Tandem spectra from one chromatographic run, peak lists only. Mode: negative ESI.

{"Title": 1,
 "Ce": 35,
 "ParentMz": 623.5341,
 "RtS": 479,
 "msms": [[84.0085, 100], [281.2457, 56], [418.4191, 48], [538.5197, 43], [395.1718, 42], [421.3983, 42], [132.9310, 40], [211.0728, 40], [151.8706, 38], [154.9905, 38], [131.1495, 38]]}

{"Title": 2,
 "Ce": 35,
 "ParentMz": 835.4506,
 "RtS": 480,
 "msms": [[699.5581, 100], [789.6076, 43], [631.4919, 22], [112.9851, 16], [281.2469, 16], [403.9795, 12], [471.8579, 12], [818.2987, 11], [166.9386, 11], [184.8998, 10], [232.8935, 10], [235.2659, 10], [159.9625, 9], [183.9371, 9], [142.9632, 8], [106.9899, 8], [106.9939, 7], [96.9753, 6]]}

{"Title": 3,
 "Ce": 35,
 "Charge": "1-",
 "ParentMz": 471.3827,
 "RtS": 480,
 "msms": [[471.3826, 100], [139.0061, 15], [359.1980, 6], [278.9967, 5], [132.8661, 5], [387.6950, 5], [383.3804, 5], [131.8314, 5], [345.3367, 5], [453.3121, 5]]}

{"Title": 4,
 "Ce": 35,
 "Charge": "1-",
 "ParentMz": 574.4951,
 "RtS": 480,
 "msms": [[304.9131, 100], [174.9550, 62], [372.9005, 44], [463.3262, 34], [430.6772, 32], [246.1094, 31], [410.3458, 30], [213.9181, 28]]}

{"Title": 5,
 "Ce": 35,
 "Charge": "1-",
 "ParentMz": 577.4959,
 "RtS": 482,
 "msms": [[577.4952, 100], [174.9551, 95], [304.9116, 82], [117.0741, 39], [305.9940, 33], [156.8891, 31], [203.9083, 31], [124.9115, 29]]}

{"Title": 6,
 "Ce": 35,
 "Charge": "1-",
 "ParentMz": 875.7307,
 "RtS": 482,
 "msms": [[875.7300, 100], [281.2470, 73], [593.4762, 58], [311.2210, 32], [299.2573, 22], [293.2110, 15], [563.5019, 9], [815.6628, 6], [360.8844, 5], [800.8875, 5], [665.7051, 4], [333.8277, 4], [107.0386, 4], [325.6817, 4], [776.6699, 4], [547.1921, 4], [225.9758, 4], [193.0519, 4], [174.8556, 4], [171.1014, 4], [184.9798, 4], [150.1684, 3]]}

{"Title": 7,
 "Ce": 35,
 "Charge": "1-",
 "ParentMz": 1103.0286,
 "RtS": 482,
 "msms": [[563.5019, 100], [281.2471, 96], [299.2573, 22], [1056.8732, 8], [955.6990, 7], [502.6546, 6], [204.0563, 6], [195.9213, 5], [172.9755, 5], [210.9304, 5], [151.1623, 5], [147.9921, 5]]}

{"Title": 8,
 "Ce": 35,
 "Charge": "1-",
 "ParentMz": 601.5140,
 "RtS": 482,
 "msms": [[283.7339, 100], [551.6180, 97], [311.0546, 92], [381.1913, 90], [260.1836, 89], [106.1009, 87], [110.9108, 84], [357.0170, 83], [101.1346, 81], [429.1967, 75]]}

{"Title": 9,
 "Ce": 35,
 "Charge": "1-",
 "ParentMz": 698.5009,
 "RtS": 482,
 "msms": [[158.9757, 100], [100.9337, 85], [115.9208, 52]]}

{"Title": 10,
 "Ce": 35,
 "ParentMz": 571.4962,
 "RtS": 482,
 "msms": [[393.2338, 100], [517.1789, 98], [174.9553, 98], [525.3289, 86], [107.0176, 82], [200.9061, 80], [323.3036, 79], [322.7899, 77]]}

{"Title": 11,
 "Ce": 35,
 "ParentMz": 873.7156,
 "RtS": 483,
 "msms": [[873.7153, 100], [281.2468, 80], [311.2210, 63], [279.2316, 49], [813.6463, 42], [112.9849, 21], [379.8439, 13], [644.8939, 13], [273.9958, 11], [196.8833, 10], [149.8339, 9], [103.0737, 9], [94.0617, 7], [92.1139, 6]]}

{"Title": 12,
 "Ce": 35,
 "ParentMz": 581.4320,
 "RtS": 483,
 "msms": [[535.5199, 100], [532.6260, 61], [273.0765, 58], [384.6894, 58], [121.8863, 57]]}

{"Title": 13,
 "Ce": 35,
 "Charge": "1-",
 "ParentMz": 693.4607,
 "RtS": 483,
 "msms": [[693.4596, 100], [647.5318, 27], [383.2104, 26], [629.5211, 25], [411.2033, 20], [381.1942, 13], [647.3393, 7], [153.0215, 6], [239.8819, 5], [319.3233, 5], [657.0388, 5], [364.1598, 5], [107.0373, 5], [501.7474, 5], [169.1311, 5], [630.9490, 5], [646.4691, 4]]}

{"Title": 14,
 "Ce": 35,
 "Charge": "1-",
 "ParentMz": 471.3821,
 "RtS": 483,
 "msms": [[471.3824, 100], [139.0063, 35], [343.3654, 15], [108.9985, 12], [143.0489, 12], [152.8036, 12]]}

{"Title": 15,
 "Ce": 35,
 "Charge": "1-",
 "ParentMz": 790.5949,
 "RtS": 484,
 "msms": [[744.3972, 100], [281.2475, 38], [730.5826, 34], [563.4956, 28], [245.8882, 28], [489.7428, 27], [271.2819, 26], [272.1621, 25], [258.0160, 25]]}

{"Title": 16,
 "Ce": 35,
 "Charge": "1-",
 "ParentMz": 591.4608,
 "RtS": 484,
 "msms": [[225.7432, 100], [101.9714, 87], [536.8804, 84], [107.0913, 79], [317.1689, 77]]}

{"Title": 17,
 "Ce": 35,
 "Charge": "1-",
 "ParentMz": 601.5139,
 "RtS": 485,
 "msms": [[435.5107, 100], [383.9655, 84], [144.0247, 83], [107.1069, 82], [493.7348, 78], [187.0033, 77], [126.1265, 70]]}

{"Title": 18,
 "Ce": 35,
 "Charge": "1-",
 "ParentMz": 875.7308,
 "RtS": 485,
 "msms": [[875.7307, 100], [281.2470, 77], [593.4766, 71], [311.2213, 32], [299.2576, 19], [293.2107, 17], [171.1016, 14], [563.5023, 13], [295.2263, 8], [575.4684, 5], [211.1325, 5], [185.1176, 4], [248.0858, 4], [163.8363, 4], [109.9654, 3], [129.9541, 3], [150.1005, 3], [141.0114, 3], [115.9683, 3], [93.8762, 2], [95.1304, 2]]}

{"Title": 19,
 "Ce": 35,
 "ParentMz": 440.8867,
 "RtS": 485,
 "msms": [[174.9552, 100], [304.9126, 80], [146.9605, 30], [314.7050, 6], [92.0407, 5], [201.9205, 5], [293.1396, 5], [137.0811, 5], [381.0369, 5], [131.1449, 5]]}

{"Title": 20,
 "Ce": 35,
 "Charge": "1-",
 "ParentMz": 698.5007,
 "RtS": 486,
 "msms": [[158.9758, 100], [100.9337, 81], [115.9208, 59], [352.3866, 6], [170.1878, 5], [88.0606, 5], [175.8910, 5]]}

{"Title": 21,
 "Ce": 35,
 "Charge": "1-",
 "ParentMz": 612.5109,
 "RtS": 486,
 "msms": [[109.9823, 100], [286.0821, 99], [281.2476, 99], [243.7422, 96], [610.3747, 96], [373.1355, 94], [443.1546, 93], [472.1836, 88], [444.0216, 86]]}

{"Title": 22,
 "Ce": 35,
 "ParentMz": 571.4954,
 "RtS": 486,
 "msms": [[174.9556, 100], [525.3311, 96], [393.2332, 88], [304.9127, 83], [296.7892, 66], [96.0564, 64]]}

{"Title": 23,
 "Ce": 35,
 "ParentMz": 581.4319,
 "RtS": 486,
 "msms": [[308.9045, 100], [411.0197, 90], [192.0735, 85], [348.4135, 80], [296.8797, 80], [482.5218, 80], [218.1055, 80], [120.0378, 77], [294.9970, 75], [266.2060, 73], [222.7598, 71], [111.1494, 66]]}

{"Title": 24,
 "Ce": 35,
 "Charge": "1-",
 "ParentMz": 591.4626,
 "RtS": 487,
 "msms": [[221.1645, 100], [91.1183, 98], [226.0415, 90], [82.8932, 87], [95.9540, 85]]}

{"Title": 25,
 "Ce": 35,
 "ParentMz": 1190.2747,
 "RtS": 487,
 "msms": [[526.2776, 100], [691.3915, 93], [414.9918, 92], [691.7343, 89], [1030.3475, 84], [735.6320, 84], [221.1846, 79], [245.8658, 79], [676.5689, 78], [220.8638, 72], [128.8623, 66], [121.8854, 49]]}

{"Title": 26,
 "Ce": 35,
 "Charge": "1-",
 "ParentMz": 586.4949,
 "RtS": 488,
 "msms": [[370.1922, 100], [396.9440, 97], [131.0749, 92], [110.0063, 89]]}

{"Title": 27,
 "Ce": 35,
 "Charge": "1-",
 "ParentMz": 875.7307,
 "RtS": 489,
 "msms": [[875.7305, 100], [281.2468, 73], [593.4760, 46], [311.2208, 43], [299.2572, 18], [293.2102, 14], [563.5022, 13], [329.2318, 6], [211.1325, 6], [171.1015, 5], [611.4873, 5], [112.9849, 3], [830.0081, 3], [549.8315, 2], [294.9857, 2], [570.3307, 2], [139.1122, 2], [259.1905, 2], [152.1707, 2], [198.2534, 2], [149.8642, 2], [147.0533, 2]]}

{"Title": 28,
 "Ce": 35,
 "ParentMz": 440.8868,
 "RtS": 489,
 "msms": [[174.9551, 100], [304.9126, 87], [146.9604, 26], [394.6823, 6], [123.1578, 6], [137.8783, 5], [386.0416, 5]]}

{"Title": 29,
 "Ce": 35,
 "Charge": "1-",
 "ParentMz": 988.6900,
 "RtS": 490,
 "msms": [[942.6846, 100], [942.7786, 9], [618.5813, 9], [762.6236, 6], [566.8235, 6], [579.9188, 5], [170.9123, 5], [349.4217, 4], [203.0276, 4], [184.1928, 4], [132.1586, 3], [103.0519, 3], [102.0964, 3], [102.8981, 3], [107.1206, 3]]}

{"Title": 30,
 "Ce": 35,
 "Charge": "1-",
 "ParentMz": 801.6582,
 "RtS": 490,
 "msms": [[801.6561, 100], [253.2159, 69], [311.2202, 45], [281.2471, 44], [225.1844, 44], [575.4676, 41], [293.2105, 35], [547.4342, 27], [279.2312, 25], [227.1999, 23], [519.4068, 19], [573.4470, 18], [317.7425, 14], [134.9002, 14], [284.7174, 14], [157.9205, 14], [346.0414, 13], [137.9102, 11], [93.0662, 9], [124.1304, 8], [92.8666, 7]]}

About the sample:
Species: Homo sapiens
Instrument: Obitrap ID-X Tribrid
Run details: material: tibial bone; method: HILIC, negative ESI, metabolomics; time: 872 days post-mortem; clinical group: deceased body donor; decomposition stage: Skeletonised
Dataset: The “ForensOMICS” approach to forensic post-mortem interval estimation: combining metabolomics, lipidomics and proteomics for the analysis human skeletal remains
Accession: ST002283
